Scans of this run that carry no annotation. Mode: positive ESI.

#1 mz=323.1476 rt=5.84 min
m/z 323.1476;100 307.1529;29 305.1740;27 305.1378;42 289.1432;29 289.1070;26 277.1436;27 261.1493;24 259.1326;35 245.1173;25 231.1378;24 217.1230;29 171.1172;29 159.1171;25.

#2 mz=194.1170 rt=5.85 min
m/z 194.1176;100 177.0910;3 149.0961;5 149.0234;12 137.0596;3 136.0476;7 135.0803;6 135.0442;64 131.0856;3 121.1015;4 121.0651;3 107.0856;6 107.0490;6 93.0699;4.

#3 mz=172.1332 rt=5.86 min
m/z 155.1066;8 150.0144;100 148.9772;22 132.0037;23 130.9666;11 125.9611;6 122.0193;62 119.0857;5 110.1047;6 109.1013;60 107.9505;4 99.0033;10 95.0855;4.

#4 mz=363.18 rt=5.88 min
m/z 363.1795;100 347.1491;23 346.1683;15 345.1704;32 345.1328;18 329.1382;13 327.1593;16 317.1748;15 317.1384;14 301.1422;15 299.1638;21 171.1172;14 145.1016;14 107.0856;12.

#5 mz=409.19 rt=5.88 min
m/z 409.1849;100 393.1936;39 393.1502;75 391.1770;46 375.1839;52 375.1413;84 347.1488;62 345.1732;37 329.1748;56 329.1377;53 301.1429;37 285.1480;42 255.1382;36 89.0599;42.

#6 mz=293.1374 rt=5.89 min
m/z 293.1367;100 276.1601;22 276.1263;16 275.1285;32 248.1285;16 247.1328;23 229.1223;27 215.1068;16 187.1112;23 173.1325;15 159.1171;27 145.1011;16 107.0855;15 101.0598;19.

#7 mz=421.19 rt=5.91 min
m/z 421.1879;100 405.1460;19 403.1755;21 387.1861;21 387.1399;20 385.1638;18 359.1484;26 357.1703;18 341.1743;14 109.0650;19 107.0855;15 105.0698;15 93.0699;15 89.0598;23.

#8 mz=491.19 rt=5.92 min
m/z 491.1874;100 474.2256;14 473.1799;16 447.3455;18 159.0809;10 133.0860;9 123.0803;14 121.1014;9 109.1011;14 109.0647;23 107.0858;10 95.0492;17 89.0598;21 83.0493;20.

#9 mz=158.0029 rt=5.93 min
m/z 146.9614;6 135.9454;4 128.9507;9 125.0026;100 106.9920;44 97.0077;42 78.9973;9.

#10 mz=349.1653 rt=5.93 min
m/z 349.1634;100 333.1698;23 332.1522;17 331.1538;33 315.1589;14 313.1433;14 303.1588;18 287.1637;13 285.1483;24 257.1536;16 243.1375;19 211.1121;14 171.1167;14 107.0856;15.

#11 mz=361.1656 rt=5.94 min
m/z 361.1631;100 344.1500;10 343.1542;17 315.1593;11 297.1475;11 269.1536;11 255.1376;10 173.0959;7 171.1168;8 159.0802;7 157.1011;8 133.1008;8 119.0855;10 107.0856;7.

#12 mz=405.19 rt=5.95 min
m/z 405.1902;100 389.1593;12 388.1788;14 387.1834;22 387.1348;15 369.1709;13 343.1503;11 341.1383;11 267.1369;13 253.1215;11 216.1753;14 123.0800;12 109.0648;11 107.0855;11.

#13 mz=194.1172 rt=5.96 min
m/z 194.1175;100 177.0910;3 149.0963;3 136.0474;6 135.0801;5 135.0440;54 121.1013;2 107.0854;3 107.0494;5 95.0492;2 93.0699;2.

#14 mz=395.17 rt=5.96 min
m/z 395.1658;100 379.1775;62 377.1568;47 361.1652;86 361.1276;34 359.1483;38 343.1542;54 333.1696;60 331.1539;50 315.1586;76 289.1429;33 271.1325;43 269.1536;38 133.1011;35.

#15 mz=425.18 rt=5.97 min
m/z 425.1772;88 409.1935;60 391.1791;100 391.1289;63 373.1654;69 363.1851;41 363.1394;44 345.1704;95 345.1325;44 331.1536;43 327.1592;52 317.1379;42 313.1413;43 173.0967;42.

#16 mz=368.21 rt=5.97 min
m/z 351.1810;67 351.1437;100 333.1696;87 333.1326;88 315.1584;56 315.1213;40 305.1743;56 305.1379;76 287.1636;54 287.1275;58 259.1328;44 245.1183;40 217.1219;40 168.1019;64.

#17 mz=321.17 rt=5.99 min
m/z 321.1687;100 304.1572;20 303.1595;36 303.1239;21 276.1581;21 275.1637;20 257.1530;26 243.1392;19 229.0962;18 201.1269;22 173.1329;23 171.1163;20 157.1013;19 145.1008;19.

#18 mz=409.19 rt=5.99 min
m/z 409.1841;100 393.1492;77 391.1759;41 375.1818;42 375.1414;69 357.1688;34 357.1332;39 347.1490;57 345.1695;45 329.1750;44 329.1379;52 327.1581;40 283.1327;35 119.0859;37.

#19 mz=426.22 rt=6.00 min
m/z 409.1950;60 391.1786;100 391.1370;55 373.1637;70 363.1847;56 363.1391;48 345.1702;81 345.1330;43 327.1585;58 299.1638;46 145.1013;43 135.0803;39 119.0856;41 107.0856;41.

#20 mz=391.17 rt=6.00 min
m/z 391.1739;40 374.1605;6 373.1664;8 345.1697;4 327.1581;5 281.1535;5 167.0337;11 150.0266;8 149.0234;100 123.0803;6 109.0646;4.

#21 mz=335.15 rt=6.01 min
m/z 335.1471;100 319.1527;22 318.1717;24 317.1749;24 317.1378;33 303.1332;41 289.1431;31 271.1333;22 271.1069;29 243.1381;27 229.1215;18 187.1120;18 173.0965;18 107.0856;18.

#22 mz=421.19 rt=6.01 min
m/z 421.1855;100 405.1932;14 405.1467;17 404.1700;16 403.1770;27 387.1846;16 385.1635;19 357.1695;16 343.1535;15 341.1748;15 297.1476;14 173.0953;15 171.1170;14 109.0649;14.

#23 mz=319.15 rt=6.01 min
m/z 319.1531;100 302.1759;16 302.1402;17 301.1431;31 273.1480;25 255.1377;22 213.1280;17 199.1116;14 192.1256;22 185.1322;14 171.1168;16 159.1165;13 157.1009;15 145.1010;13.

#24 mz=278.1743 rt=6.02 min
m/z 278.1745;100 261.1476;3 219.1377;3 170.1176;23 153.0910;4 152.1071;12 126.0914;5 110.0681;3 110.0599;3 109.0648;37 107.0856;9 82.0734;5 81.0701;68 79.0544;10.

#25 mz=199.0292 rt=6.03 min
m/z 176.0134;30 158.9613;13 158.0029;47 153.9559;8 146.9613;26 135.9454;13 128.9507;37 125.9609;5 125.0025;100 106.9920;50 97.0076;17 88.9686;7.

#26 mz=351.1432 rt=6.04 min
m/z 351.1413;100 335.1481;70 333.1696;49 333.1320;38 317.1378;43 315.1582;36 289.1426;35 287.1635;44 227.1424;33 164.0704;44 159.1170;31 157.1010;33 145.1010;32 109.0648;32.

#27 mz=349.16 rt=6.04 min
m/z 349.1635;100 333.1701;20 332.1854;16 332.1546;18 331.1537;33 315.1586;20 303.1590;22 285.1483;29 257.1526;16 243.1372;18 187.1117;15 183.1169;15 157.1009;15 105.0701;15.

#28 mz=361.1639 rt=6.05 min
m/z 347.1488;87 346.1707;69 345.1697;100 345.1328;66 327.1592;61 317.1749;49 317.1377;54 299.1633;69 285.1480;57 257.1537;54 211.1124;46 171.1168;58 157.1013;52 107.0855;44.

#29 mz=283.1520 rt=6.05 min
m/z 283.1489;100 265.1427;20 247.1337;12 225.1097;20 223.1311;11 219.1382;13 205.1223;10 193.0839;19 173.0965;19 157.1452;14 126.1026;23 109.1012;13 107.0855;11 99.0439;10.

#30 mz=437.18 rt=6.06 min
m/z 437.1740;100 421.1924;33 419.1654;39 403.1758;52 385.1640;37 375.1822;39 373.1651;31 357.1720;48 339.1601;29 313.1436;28 311.1630;31 157.1015;30 119.0855;32 107.0856;29.

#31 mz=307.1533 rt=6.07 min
m/z 307.1521;100 290.1775;14 289.1793;16 289.1433;35 271.1329;13 261.1489;18 243.1376;22 201.1268;18 187.1117;18 173.1331;18 159.1168;19 145.1012;16 119.0856;16 75.0443;14.

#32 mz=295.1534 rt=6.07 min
m/z 295.1520;100 278.1422;26 277.1434;36 249.1483;24 231.1386;28 189.1275;25 175.1120;23 171.1173;23 170.1177;27 147.0805;22 119.0855;24 109.0649;29 107.0856;38 81.0700;42.

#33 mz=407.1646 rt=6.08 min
m/z 407.1670;100 391.1768;17 390.2166;19 389.1961;15 389.1527;19 373.1661;21 371.1480;12 361.1640;13 355.1544;13 345.1696;17 327.1592;17 315.1581;12 119.0859;12 95.0492;12.

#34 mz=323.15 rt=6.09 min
m/z 323.1473;100 307.1535;41 306.1727;20 305.1738;31 305.1376;37 289.1432;26 259.1327;27 231.1378;24 171.1165;22 161.0959;24 159.1173;23 145.1014;20 133.1012;21 107.0857;20.

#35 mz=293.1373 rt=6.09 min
m/z 293.1367;45 276.1617;9 276.1255;11 275.1273;20 257.1183;11 247.1323;11 229.1226;16 215.1072;13 201.1268;9 187.1120;13 173.0961;9 159.1167;9 133.1011;9 101.0598;100.

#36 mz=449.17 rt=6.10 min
m/z 449.1735;100 447.3489;15 433.1855;17 431.1676;13 415.1752;21 387.1803;16 369.1694;16 161.0963;13 135.0802;16 123.0803;14 119.0856;13 109.0648;17 93.0698;13 89.0598;23.

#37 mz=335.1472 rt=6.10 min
m/z 335.1469;100 319.1541;21 318.1728;19 317.1747;20 317.1383;27 299.1638;16 289.1431;25 273.1476;22 271.1327;24 243.1368;19 229.1219;19 187.1113;18 124.0758;20 119.0855;17.

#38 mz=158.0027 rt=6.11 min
m/z 146.9613;6 135.9454;4 128.9507;8 125.0025;100 106.9920;43 97.0076;40 78.9972;9.

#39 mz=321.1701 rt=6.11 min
m/z 321.1685;100 304.1558;18 303.1579;37 285.1476;20 275.1638;16 257.1533;29 243.1394;20 187.1115;15 173.1325;17 173.0965;16 159.1165;17 145.1011;22 133.1008;16 107.0854;17.

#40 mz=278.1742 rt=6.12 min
m/z 278.1747;100 232.1697;3 170.1177;21 153.0912;5 152.1071;12 126.0914;5 110.0682;4 110.0601;3 109.0648;38 107.0856;8 82.0734;5 81.0701;69 79.0545;10.

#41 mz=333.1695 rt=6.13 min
m/z 333.1695;100 316.1596;33 315.1586;48 301.1162;29 297.1481;18 287.1642;24 273.1218;20 269.1531;24 241.1207;19 173.0965;20 157.1012;20 145.1011;18 119.0855;20 107.0857;23.

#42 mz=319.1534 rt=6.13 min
m/z 319.1532;100 302.1772;15 302.1414;14 301.1784;14 301.1424;25 285.1323;15 273.1485;20 255.1378;13 243.1215;32 213.1278;19 187.0598;17 171.1174;16 145.1012;14 141.0549;18.

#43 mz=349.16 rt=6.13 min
m/z 349.1636;100 333.1700;22 332.1546;15 331.1544;36 315.1589;31 313.1427;15 303.1584;24 285.1484;23 257.1517;15 243.1396;20 187.1122;15 164.0706;20 145.1013;15 135.0805;15.

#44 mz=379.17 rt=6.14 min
m/z 379.1734;100 363.1837;25 363.1410;30 362.1631;24 361.1648;39 345.1700;36 343.1544;23 317.1745;24 315.1584;25 299.1636;29 255.1377;21 155.0704;28 145.1009;20 87.0443;36.

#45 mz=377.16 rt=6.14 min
m/z 377.1575;100 361.1650;27 359.1484;27 343.1523;12 341.1384;12 331.1543;17 315.1592;16 285.1484;13 267.1379;11 253.1227;12 215.1071;11 197.1326;11 157.1015;14 129.0550;13.

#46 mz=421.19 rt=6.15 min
m/z 405.1468;82 404.1761;70 403.1771;92 387.1820;66 387.1390;81 385.1640;77 359.1472;74 357.1699;100 341.1751;70 315.1585;62 157.1015;64 119.0855;64 109.0649;64 107.0856;68.

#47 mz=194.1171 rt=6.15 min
m/z 194.1175;100 177.0906;2 149.0959;4 136.0477;6 135.1165;3 135.0800;4 135.0440;56 121.1011;4 107.0854;3 107.0491;5.

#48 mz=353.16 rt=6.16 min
m/z 353.1575;68 337.1642;100 335.1487;48 319.1535;93 301.1427;46 291.1585;57 289.1429;49 273.1484;51 245.1534;42 173.0969;37 163.0628;46 159.1170;40 119.0857;41 107.0854;39.

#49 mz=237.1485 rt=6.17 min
m/z 237.1486;100 219.1381;11 181.0859;19 177.1273;11 163.0754;14 159.1169;27 135.0806;8 131.0853;5 121.0645;7 119.0856;6 109.0649;6 107.0856;7 105.0699;7 93.0699;5.

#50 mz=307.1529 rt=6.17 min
m/z 307.1524;100 289.1787;17 289.1431;30 261.1479;20 247.1331;14 243.1380;20 227.8540;14 225.8556;19 159.1172;15 145.1012;16 123.0802;13 119.0855;14 109.0649;15 107.0855;15.

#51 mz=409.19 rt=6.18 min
m/z 393.1496;100 391.1759;75 375.1839;89 375.1392;84 373.1631;58 357.1699;70 347.1845;59 347.1483;69 345.1706;59 329.1745;87 329.1375;62 285.1480;61 281.2213;77 121.1012;55.

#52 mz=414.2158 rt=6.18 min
m/z 379.1796;100 379.1383;50 373.1608;59 361.1643;86 333.1703;67 319.1549;47 315.1581;44 273.1485;51 173.0958;49 168.1020;54 161.0962;43 149.0959;44 109.0649;56 107.0855;44.

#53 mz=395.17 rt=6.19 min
m/z 379.1763;91 377.1569;46 361.1649;98 343.1539;72 333.1696;62 331.1537;63 315.1584;100 297.1476;47 287.1637;38 271.1324;45 255.1384;40 243.1378;42 133.1014;39 109.0648;38.

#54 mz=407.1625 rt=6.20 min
m/z 407.1663;100 391.1777;30 390.1526;20 389.1959;20 389.1534;29 373.1650;31 371.1494;18 345.1702;26 343.1840;21 343.1534;25 327.1594;19 173.0963;17 119.0855;18 107.0855;20.

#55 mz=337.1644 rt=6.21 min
m/z 337.1629;100 321.1694;42 321.1332;24 319.1542;55 315.1165;53 303.1583;40 301.1424;26 291.1586;27 273.1482;42 257.1540;23 231.1383;30 185.1328;24 171.1167;25 119.0856;25.

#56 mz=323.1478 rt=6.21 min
m/z 323.1465;100 307.1536;54 306.1741;36 305.1734;40 305.1374;69 289.1430;43 277.1430;38 231.1376;33 217.1232;41 171.1166;32 161.0968;33 145.1016;31 119.0858;35 107.0854;32.

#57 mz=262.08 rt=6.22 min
m/z 245.1541;4 245.1162;5 235.0839;15 234.0810;100 217.1227;6 217.0540;5 203.1066;5 175.1121;4 157.1016;5.

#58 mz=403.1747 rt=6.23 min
m/z 403.1734;100 386.1642;8 385.1636;11 363.1415;7 185.0960;7 145.1013;7 123.0808;11 121.1015;7 121.0649;7 109.1014;7 109.0647;8 107.0857;7 95.0492;8 83.0494;9.

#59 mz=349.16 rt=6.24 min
m/z 349.1629;100 333.1699;26 331.1535;34 315.1582;22 313.1425;15 303.1585;24 287.1638;17 285.1483;30 269.1543;14 257.1538;21 243.1373;14 185.1323;14 159.1171;15 107.0855;16.

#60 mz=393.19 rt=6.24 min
m/z 393.1893;100 377.1576;37 376.1808;26 375.1826;24 375.1380;23 359.1483;35 331.1536;27 313.1427;23 285.1485;20 269.1531;18 163.0756;17 161.0967;18 135.0805;17 133.1014;17.

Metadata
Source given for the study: environmental samples
Instrument: Q Exactive
Preparation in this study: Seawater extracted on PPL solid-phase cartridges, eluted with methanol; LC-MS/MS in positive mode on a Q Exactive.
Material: seawater dissolved organic matter
Method: positive mode
Extract: PPL solid-phase extraction
Project: Marine DOM Hawaii K-Bay Survey
Repository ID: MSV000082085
